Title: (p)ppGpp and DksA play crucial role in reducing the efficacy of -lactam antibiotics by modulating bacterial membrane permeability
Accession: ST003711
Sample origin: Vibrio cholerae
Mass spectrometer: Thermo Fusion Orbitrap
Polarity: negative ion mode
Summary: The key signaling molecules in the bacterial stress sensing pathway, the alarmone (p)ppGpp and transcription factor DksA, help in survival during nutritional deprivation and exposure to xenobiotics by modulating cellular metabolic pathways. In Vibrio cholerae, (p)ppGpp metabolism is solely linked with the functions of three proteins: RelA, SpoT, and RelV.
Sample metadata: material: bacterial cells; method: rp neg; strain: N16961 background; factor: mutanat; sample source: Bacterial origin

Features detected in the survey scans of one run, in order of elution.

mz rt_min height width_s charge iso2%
290.9874 9.39 2.8e4 52 - -
424.9860 9.39 2.5e4 50 - -
336.9892 9.39 1.6e4 21 - -
543.0457 9.39 1.4e4 30 - -
280.9856 9.39 1.3e4 16 - -
332.9790 9.41 2.3e4 9 - -
406.9762 9.41 2.0e4 45 - -
336.9730 9.41 1.7e4 18 - -
394.9946 9.47 2.7e4 45 - -
330.9994 9.47 2.6e4 21 - -
364.9849 9.47 2.6e4 23 - -
428.9974 9.50 3.1e4 43 - -
495.0448 9.50 1.5e4 30 - -
400.9855 9.53 2.9e4 46 - -
387.0059 9.53 2.8e4 37 - -
427.0009 9.53 2.7e4 45 - -
475.0194 9.53 2.6e4 43 - -
513.0353 9.53 2.4e4 45 - -
565.0114 9.56 3.8e4 54 - -
531.0260 9.56 3.6e4 48 - -
488.9985 9.56 3.1e4 55 - -
479.0135 9.56 2.9e4 54 - -
629.0240 9.56 2.8e4 50 - -
456.9916 9.56 2.6e4 61 - -
160.8419 9.56 2.5e4 30 - -
485.0240 9.56 2.1e4 55 - -
401.0215 9.56 2.1e4 37 - -
461.0229 9.56 2.0e4 50 - -
162.8390 9.56 1.7e4 27 - -
413.0215 9.56 1.6e4 20 - -
627.0277 9.56 1.6e4 66 - -
499.0395 9.56 1.3e4 20 - -
419.0123 9.59 3.8e4 32 - -
647.0148 9.59 3.6e4 36 - -
356.9793 9.59 3.6e4 43 - -
352.9840 9.59 3.2e4 39 - -
399.0058 9.59 3.2e4 39 - -
511.0199 9.59 3.2e4 43 - -
497.0043 9.59 3.1e4 55 - -
579.0270 9.59 3.1e4 52 - -
380.9961 9.59 3.0e4 25 - -
471.0079 9.59 2.9e4 57 - -
368.9792 9.59 2.8e4 39 - -
461.0037 9.59 2.7e4 50 - -
439.0189 9.59 2.5e4 34 - -
412.9854 9.59 2.5e4 46 - -
517.0299 9.59 2.0e4 50 - -
395.0135 9.59 1.9e4 66 - -
643.0391 9.59 1.9e4 41 - -
547.0572 9.59 1.9e4 43 - -
541.0300 9.59 1.8e4 55 - -
498.9839 9.59 1.6e4 34 - -
579.0635 9.59 1.5e4 34 - -
473.0230 9.59 1.4e4 27 - -
421.0285 9.59 1.3e4 29 - -
449.1501 9.62 3.7e4 11 - -
457.0092 9.62 3.1e4 34 - -
565.0478 9.62 3.1e4 46 - -
450.9825 9.62 2.8e4 46 - -
553.0111 9.62 2.8e4 52 - -
431.0121 9.62 2.6e4 30 - -
506.9889 9.62 2.6e4 39 - -
444.9917 9.62 2.6e4 46 - -
543.0263 9.62 2.5e4 45 - -
665.0052 9.62 2.5e4 37 - -
476.9980 9.62 2.4e4 37 - -
438.9826 9.62 2.3e4 52 - -
478.9948 9.62 2.3e4 59 - -
635.0147 9.62 2.2e4 50 - -
459.0073 9.62 2.1e4 48 - -
595.0216 9.62 2.0e4 75 - -
549.0360 9.62 1.7e4 18 - -
493.0291 9.62 1.7e4 45 - -
474.9822 9.62 1.7e4 36 - -
418.9762 9.62 1.7e4 23 - -
402.9808 9.62 1.6e4 30 - -
489.0352 9.62 1.5e4 27 - -
536.9807 9.62 1.5e4 39 - -
521.0417 9.62 1.3e4 12 - -
459.0253 9.62 1.3e4 11 - -
665.0416 9.65 3.5e4 36 - -
493.0100 9.65 3.2e4 39 - -
413.0028 9.65 3.0e4 29 - -
348.9902 9.65 2.7e4 18 - -
595.0020 9.65 2.7e4 48 - -
577.0115 9.65 2.7e4 50 - -
451.0187 9.65 2.7e4 37 - -
538.9955 9.65 2.6e4 45 - -
585.0176 9.65 2.5e4 50 - -
661.0302 9.65 2.4e4 34 - -
527.0141 9.65 2.3e4 64 - -
442.9952 9.65 2.3e4 52 - -
545.0416 9.65 2.3e4 50 - -
609.0175 9.65 2.2e4 45 - -
476.9795 9.65 2.0e4 41 - -
491.0137 9.65 1.9e4 52 - -
620.9985 9.65 1.9e4 41 - -
629.0600 9.65 1.9e4 34 - -
675.0455 9.65 1.7e4 37 - -
661.0663 9.65 1.7e4 23 - -
433.0280 9.65 1.6e4 18 - -
380.9791 9.65 1.4e4 14 - -
691.0215 9.65 1.4e4 20 - -
416.9965 9.68 3.6e4 41 - -
561.0169 9.68 3.3e4 36 - -
323.2593 9.68 3.2e4 9 - -
414.9818 9.68 2.9e4 18 - -
503.0144 9.68 2.9e4 54 - -
679.0210 9.68 2.5e4 34 - -
695.0325 9.68 2.4e4 37 - -
611.0335 9.68 2.4e4 52 - -
481.0117 9.68 2.3e4 89 - -
617.0239 9.68 2.3e4 36 - -
693.0364 9.68 2.0e4 45 - -
539.0325 9.68 2.0e4 39 - -
711.0274 9.68 2.0e4 37 - -
659.0145 9.68 2.0e4 43 - -
650.9904 9.68 1.9e4 34 - -
567.0269 9.68 1.9e4 43 - -
591.0264 9.68 1.8e4 55 - -
645.0183 9.68 1.7e4 68 - -
580.9870 9.68 1.7e4 39 - -
525.0357 9.68 1.7e4 25 - -
571.0388 9.68 1.7e4 25 - -
593.0424 9.68 1.6e4 43 - -
573.0361 9.68 1.3e4 23 - -
701.0232 9.71 3.5e4 39 - -
529.0107 9.71 3.5e4 46 - -
563.0322 9.71 3.3e4 46 - -
449.0030 9.71 3.1e4 34 - -
482.9887 9.71 3.1e4 48 - -
404.9966 9.71 3.0e4 37 - -
489.0157 9.71 2.9e4 34 - -
647.0511 9.71 2.7e4 32 - -
597.0543 9.71 2.6e4 30 - -
384.9901 9.71 2.5e4 45 - -
501.0165 9.71 2.5e4 50 - -
558.9827 9.71 2.4e4 43 - -
603.0085 9.71 2.3e4 52 - -
677.0420 9.71 2.3e4 37 - -
507.0256 9.71 2.3e4 36 - -
557.0235 9.71 2.1e4 52 - -
477.0170 9.71 2.0e4 64 - -
515.0312 9.71 1.9e4 34 - -
471.0250 9.71 1.8e4 21 - -
591.0084 9.71 1.8e4 43 - -
581.0426 9.71 1.5e4 27 - -
460.9862 9.71 1.4e4 66 - -
663.0093 9.71 1.4e4 23 - -
524.9803 9.71 1.2e4 27 - -
547.0013 9.74 3.9e4 39 - -
597.0177 9.74 3.8e4 54 - -
590.9888 9.74 3.8e4 32 - -
514.9951 9.74 3.5e4 45 - -
600.9928 9.74 3.1e4 36 - -
697.0480 9.74 2.8e4 37 - -
526.9949 9.74 2.7e4 39 - -
535.0203 9.74 2.5e4 52 - -
562.9955 9.74 2.4e4 45 - -
425.0043 9.74 2.3e4 57 - -
532.9858 9.74 2.3e4 48 - -
559.0206 9.74 2.2e4 50 - -
488.9795 9.74 2.2e4 39 - -
599.0334 9.74 2.1e4 36 - -
627.0081 9.74 2.1e4 54 - -
697.0115 9.74 1.9e4 43 - -
556.9866 9.74 1.9e4 36 - -
523.0195 9.74 1.9e4 39 - -
673.0304 9.74 1.7e4 39 - -
729.0178 9.74 1.7e4 39 - -
605.0239 9.74 1.7e4 18 - -
675.0264 9.74 1.7e4 39 - -
607.0386 9.74 1.4e4 20 - -
631.0199 9.77 3.9e4 41 - -
613.0293 9.77 3.7e4 37 - -
615.0449 9.77 3.2e4 43 - -
550.9956 9.77 3.2e4 54 - -
632.9990 9.77 3.1e4 39 - -
663.0263 9.77 3.0e4 36 - -
512.9982 9.77 2.8e4 64 - -
571.0020 9.77 2.7e4 41 - -
495.0076 9.77 2.7e4 68 - -
446.9878 9.77 2.6e4 34 - -
513.0175 9.77 2.6e4 82 - -
422.9876 9.77 2.3e4 36 - -
713.0233 9.77 2.2e4 32 - -
733.0295 9.77 2.0e4 39 - -
575.0324 9.77 1.9e4 34 - -
641.0234 9.77 1.8e4 32 - -
459.3270 9.77 1.8e4 20 - -
577.0476 9.77 1.7e4 37 - -
667.0214 9.77 1.7e4 39 - -
653.0052 9.77 1.6e4 43 - -
644.9991 9.77 1.5e4 37 - -
682.9965 9.77 1.4e4 37 - -
526.9767 9.77 1.4e4 27 - -
618.9841 9.77 1.3e4 21 - -
511.0007 9.80 3.4e4 41 - -
551.0131 9.80 3.2e4 37 - -
564.9919 9.80 3.2e4 41 - -
687.0075 9.80 3.1e4 41 - -
157.0117 9.80 3.0e4 135 - -
545.0048 9.80 2.7e4 64 - -
520.9857 9.80 2.7e4 41 - -
430.9952 9.80 2.7e4 71 - -
715.0389 9.80 2.7e4 39 - -
509.0042 9.80 2.6e4 37 - -
568.9867 9.80 2.2e4 46 - -
679.0567 9.80 2.2e4 32 - -
353.2158 9.80 2.1e4 29 - -
661.0109 9.80 2.0e4 36 - -
521.0228 9.80 2.0e4 34 - -
462.9824 9.80 1.7e4 43 - -
612.9929 9.80 1.7e4 46 - -
483.0254 9.80 1.6e4 37 - -
640.9863 9.80 1.5e4 30 - -
671.0333 9.80 1.5e4 29 - -
496.9851 9.80 1.4e4 34 - -
469.0091 9.83 3.8e4 32 - -
655.0013 9.83 3.7e4 39 - -
475.0000 9.83 3.4e4 32 - -
507.0068 9.83 3.3e4 39 - -
521.0049 9.83 3.2e4 50 - -
649.0106 9.83 3.1e4 43 - -
552.9919 9.83 3.0e4 43 - -
504.9912 9.83 2.9e4 39 - -
434.9873 9.83 2.8e4 39 - -
499.0023 9.83 2.7e4 86 - -
533.0222 9.83 2.7e4 39 - -
645.0358 9.83 2.6e4 45 - -
525.0165 9.83 2.6e4 41 - -
519.0071 9.83 2.5e4 46 - -
643.0200 9.83 2.3e4 45 - -
495.0270 9.83 2.1e4 82 - -
621.0356 9.83 2.1e4 30 - -
593.0049 9.83 2.1e4 45 - -
494.9885 9.83 2.1e4 43 - -
659.0514 9.83 1.9e4 32 - -
677.0056 9.83 1.7e4 45 - -
454.9937 9.86 3.9e4 34 - -
249.1532 9.86 3.1e4 9 - -
410.9875 9.86 3.1e4 23 - -
596.9982 9.86 3.0e4 45 - -
611.0139 9.86 2.9e4 39 - -
595.0385 9.86 2.8e4 37 - -
681.0168 9.86 2.7e4 41 - -
541.0106 9.86 2.6e4 37 - -
593.0234 9.86 2.5e4 41 - -
528.9916 9.86 2.5e4 37 - -
575.0142 9.86 2.5e4 45 - -
560.9980 9.86 2.4e4 45 - -
629.0047 9.86 2.4e4 46 - -
607.0206 9.86 2.2e4 45 - -
539.0137 9.86 2.2e4 54 - -
393.1720 9.86 2.2e4 48 - -
627.0450 9.86 2.2e4 37 - -
571.0194 9.86 2.1e4 30 - -
589.0295 9.86 2.1e4 39 - -
634.9949 9.86 2.1e4 36 - -
530.9894 9.86 2.0e4 61 - -
625.0294 9.86 1.9e4 36 - -
544.9860 9.86 1.9e4 37 - -
565.0282 9.86 1.9e4 32 - -
614.9890 9.86 1.8e4 39 - -
704.9985 9.86 1.7e4 32 - -
631.0028 9.86 1.6e4 68 - -
603.0451 9.86 1.6e4 23 - -
598.9958 9.86 1.6e4 55 - -
623.0141 9.86 1.5e4 30 - -
646.9957 9.86 1.5e4 34 - -
577.0293 9.86 1.3e4 21 - -
585.0340 9.86 1.2e4 14 - -
579.0075 9.89 3.7e4 39 - -
617.0043 9.89 3.7e4 41 - -
531.0071 9.89 3.4e4 39 - -
378.9810 9.89 2.8e4 11 - -
358.9749 9.89 2.7e4 11 - -
492.9919 9.89 2.7e4 54 - -
563.0139 9.89 2.5e4 43 - -
559.0017 9.89 2.5e4 43 - -
557.0045 9.89 2.5e4 45 - -
536.9980 9.89 2.5e4 41 - -
703.5121 9.89 2.3e4 36 - -
813.4902 9.89 2.1e4 34 - -
500.9794 9.89 2.1e4 32 - -
667.0017 9.89 2.1e4 37 - -
516.9930 9.89 2.0e4 77 - -
576.9922 9.89 1.8e4 39 - -
699.0075 9.89 1.8e4 30 - -
919.4746 9.89 1.6e4 25 - -
649.0303 9.89 1.6e4 34 - -
643.0015 9.89 1.5e4 27 - -
174.0019 9.89 1.5e4 43 - -
633.0168 9.89 1.3e4 23 - -
609.0367 9.89 1.3e4 21 - -
546.9823 9.89 1.2e4 21 - -
688.4932 9.92 3.3e4 46 - -
543.0072 9.92 3.3e4 37 - -
466.9938 9.92 2.9e4 41 - -
601.0101 9.92 2.2e4 36 - -
583.0191 9.92 2.1e4 34 - -
545.0240 9.92 2.0e4 82 - -
573.0174 9.92 1.8e4 36 - -
840.4543 9.92 1.7e4 30 - -
553.0281 9.92 1.7e4 23 - -
570.9830 9.92 1.6e4 29 - -
578.9884 9.92 1.3e4 25 - -
524.9979 9.95 2.8e4 45 - -
484.9843 9.95 2.3e4 29 - -
608.9988 9.95 1.7e4 34 - -
452.9780 9.95 1.5e4 30 - -
240.9907 9.95 1.5e4 29 - -
272.9968 9.95 1.2e4 20 - -
485.2829 9.98 3.5e4 16 - -
548.9988 9.98 2.9e4 68 - -
589.0101 9.98 2.4e4 37 - -
639.0265 9.98 2.3e4 32 - -
586.9941 9.98 2.2e4 29 - -
602.9889 9.98 2.1e4 36 - -
588.9922 9.98 1.8e4 39 - -
603.0252 9.98 1.7e4 29 - -
641.0045 9.98 1.4e4 27 - -
639.0070 9.98 1.3e4 25 - -
228.9906 9.98 1.3e4 21 - -
677.0238 9.98 1.3e4 20 - -
765.0349 9.98 1.2e4 16 - -
769.0107 9.98 1.2e4 25 - -
685.0108 9.98 1.2e4 27 - -
707.0145 9.98 1.1e4 23 - -
673.0110 9.98 1.1e4 21 - -
683.0134 9.98 1.1e4 20 - -
550.9769 9.98 1.1e4 12 - -
772.4670 10.01 3.9e4 36 1 29
472.9844 10.01 2.7e4 36 - -
918.4709 10.01 2.6e4 45 - -
581.0047 10.01 2.4e4 48 - -
396.2158 10.01 2.0e4 11 - -
582.9829 10.01 1.8e4 32 - -
574.9955 10.01 1.8e4 37 - -
566.9887 10.01 1.7e4 34 - -
554.9885 10.01 1.5e4 27 - -
653.0426 10.01 1.4e4 18 - -
337.0090 10.01 1.2e4 21 - -
709.0115 10.01 1.1e4 12 - -
655.0201 10.01 1.0e4 14 - -
569.0036 10.04 2.8e4 36 - -
799.4863 10.04 2.6e4 41 1 -
455.2417 10.04 2.5e4 18 - -
625.0115 10.04 1.8e4 57 - -
731.0137 10.04 1.5e4 27 - -
679.0010 10.04 1.4e4 27 - -
651.0073 10.04 1.3e4 18 - -
745.0293 10.04 1.1e4 14 - -
727.0384 10.04 1.1e4 12 - -
783.0261 10.04 1.0e4 16 - -
680.9985 10.04 9.5e3 12 - -
719.0137 10.07 2.1e4 39 - -
815.5068 10.07 1.6e4 55 - -
751.0200 10.07 1.6e4 32 - -
522.9817 10.07 1.5e4 23 - -
735.4821 10.07 1.4e4 16 - -
510.9821 10.07 1.4e4 20 - -
663.0081 10.07 1.4e4 20 - -
801.0167 10.07 9.7e3 18 - -
428.9781 10.10 2.0e4 9 - -
542.9887 10.10 1.6e4 48 - -
621.0158 10.10 1.5e4 32 - -
715.0015 10.10 1.1e4 16 - -
502.9753 10.10 1.1e4 12 - -
245.0018 10.13 1.7e4 25 - -
689.0236 10.13 1.4e4 16 - -
711.0074 10.13 1.2e4 18 - -
777.5040 10.16 3.8e4 36 1 -
269.2124 10.16 2.2e4 9 - -
607.0010 10.16 1.9e4 41 - -
619.0009 10.16 1.8e4 32 - -
657.0174 10.16 1.8e4 36 - -
332.9979 10.16 1.2e4 18 - -
695.0141 10.16 9.3e3 14 - -
844.4668 10.19 1.5e4 18 - -
675.0077 10.19 1.3e4 20 - -
677.4964 10.19 1.2e4 14 - -
749.0041 10.19 1.2e4 11 - -
249.1533 10.22 1.9e4 5 - -
408.9717 10.22 1.4e4 9 - -
323.1068 10.28 3.1e4 7 - -
266.2964 10.28 1.6e4 9 - -
469.1104 10.28 1.2e4 7 - -
379.1284 10.28 1.1e4 7 - -
325.1037 10.28 1.0e4 7 - -
269.0014 10.28 5.9e3 7 - -
265.2037 10.31 3.8e4 7 - -
265.1965 10.31 1.8e4 7 - -
395.1058 10.31 1.6e4 7 - -
96.9597 10.31 1.5e4 7 - -
530.5628 10.31 9.4e3 7 - -
92.0076 10.31 6.2e3 14 - -
585.2902 10.34 1.0e4 7 - -
269.2122 10.37 3.7e4 7 - -
70.1168 10.37 1.6e4 9 - -
